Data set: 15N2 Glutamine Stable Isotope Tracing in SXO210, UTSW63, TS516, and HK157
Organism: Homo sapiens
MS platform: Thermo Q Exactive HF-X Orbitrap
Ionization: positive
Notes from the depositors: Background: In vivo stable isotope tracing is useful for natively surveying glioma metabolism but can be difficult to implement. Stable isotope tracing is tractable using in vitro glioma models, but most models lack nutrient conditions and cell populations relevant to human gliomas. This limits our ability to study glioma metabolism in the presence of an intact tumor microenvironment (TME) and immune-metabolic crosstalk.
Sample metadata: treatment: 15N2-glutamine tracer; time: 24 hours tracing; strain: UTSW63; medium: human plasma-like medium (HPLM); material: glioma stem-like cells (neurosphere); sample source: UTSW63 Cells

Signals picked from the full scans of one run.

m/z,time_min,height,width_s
185.070,8.12,1.9e5,8
411.102,8.12,1.5e5,6
366.023,8.12,1.3e5,10
385.152,8.12,1.2e5,6
443.092,8.12,9.9e4,8
279.987,8.12,9.7e4,7
300.858,8.12,8.3e4,12
168.963,8.12,6.8e4,12
717.069,8.12,6.7e4,7
553.060,8.12,5.0e4,7
306.013,8.12,4.2e4,9
465.982,8.12,4.1e4,10
551.093,8.14,2.5e5,7
224.842,8.14,2.2e5,5
557.101,8.14,2.2e5,7
529.111,8.14,1.6e5,6
213.098,8.14,1.5e5,7
491.156,8.14,1.3e5,5
263.049,8.14,1.2e5,6
421.109,8.14,1.0e5,6
666.129,8.14,9.4e4,8
348.069,8.14,9.2e4,6
146.981,8.14,9.1e4,10
186.123,8.14,7.5e4,24
187.126,8.14,6.3e4,8
195.002,8.14,5.3e4,7
190.107,8.14,5.3e4,20
142.032,8.14,4.8e4,8
409.987,8.14,4.5e4,7
156.113,8.14,3.9e4,12
100.325,8.14,3.7e4,7
88.039,8.16,2.2e5,6
198.088,8.16,2.1e5,15
340.027,8.16,2.0e5,8
284.031,8.16,1.8e5,14
300.005,8.16,1.7e5,13
233.058,8.16,1.7e5,7
269.127,8.16,1.6e5,17
254.018,8.16,1.5e5,8
309.087,8.16,1.3e5,9
